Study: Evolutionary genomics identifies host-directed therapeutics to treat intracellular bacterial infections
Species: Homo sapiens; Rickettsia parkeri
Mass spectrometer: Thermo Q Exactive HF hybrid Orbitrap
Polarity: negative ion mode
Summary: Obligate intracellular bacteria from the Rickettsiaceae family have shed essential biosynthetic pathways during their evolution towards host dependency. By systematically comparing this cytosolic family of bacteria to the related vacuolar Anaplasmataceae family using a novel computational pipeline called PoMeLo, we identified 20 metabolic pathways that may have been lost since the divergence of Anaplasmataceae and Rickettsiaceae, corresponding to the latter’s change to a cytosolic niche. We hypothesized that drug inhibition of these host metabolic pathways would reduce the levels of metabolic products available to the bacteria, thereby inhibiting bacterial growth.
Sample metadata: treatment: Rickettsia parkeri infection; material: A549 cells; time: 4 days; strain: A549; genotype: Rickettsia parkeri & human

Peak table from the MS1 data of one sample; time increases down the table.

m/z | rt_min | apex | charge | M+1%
432.5766 | 9.53 | 2.8e5 | - | -
403.5558 | 9.53 | 2.8e5 | - | -
194.8942 | 9.53 | 1.6e5 | - | -
670.0587 | 9.53 | 1.3e5 | - | -
271.9998 | 9.53 | 1.1e5 | - | -
454.9765 | 9.53 | 6.1e5 | - | -
242.1510 | 9.53 | 3.2e5 | - | -
534.9430 | 9.53 | 1.2e5 | - | -
338.9887 | 9.54 | 1.3e6 | 1 | 8
436.9657 | 9.54 | 4.0e5 | - | -
380.9395 | 9.54 | 3.4e5 | - | -
170.9909 | 9.54 | 1.2e5 | - | -
552.9540 | 9.54 | 1.1e5 | - | -
282.9625 | 9.55 | 1.3e6 | 1 | 5
96.9875 | 9.55 | 8.7e5 | - | -
427.0052 | 9.55 | 2.1e5 | - | -
322.0445 | 9.57 | 1.1e6 | 1 | 9
272.0541 | 9.57 | 7.0e5 | 1 | 22
87.0087 | 9.57 | 4.2e5 | - | -
468.9921 | 9.57 | 3.4e5 | - | -
211.0835 | 9.57 | 2.4e5 | - | -
420.0216 | 9.57 | 2.4e5 | - | -
68.2599 | 9.57 | 1.6e5 | - | -
231.8683 | 9.57 | 1.0e5 | - | -
372.0814 | 9.58 | 3.3e5 | 1 | 14
547.0836 | 9.58 | 3.3e5 | - | -
533.0680 | 9.58 | 3.3e5 | 1 | 17
145.0981 | 9.58 | 2.0e5 | - | -
445.1512 | 9.58 | 1.4e5 | - | -
68.2611 | 9.58 | 1.2e5 | - | -
173.0090 | 9.58 | 1.2e5 | - | -
266.0883 | 9.58 | 1.2e5 | - | -
291.0284 | 9.58 | 1.1e5 | - | -
133.0141 | 9.58 | 1.1e6 | - | -
233.9299 | 9.58 | 1.9e5 | - | -
461.0348 | 9.58 | 1.1e5 | - | -
318.0943 | 9.58 | 1.0e5 | - | -
784.1506 | 9.59 | 1.3e6 | 1 | 38
334.1258 | 9.59 | 1.5e5 | - | -
441.0205 | 9.59 | 1.1e5 | - | -
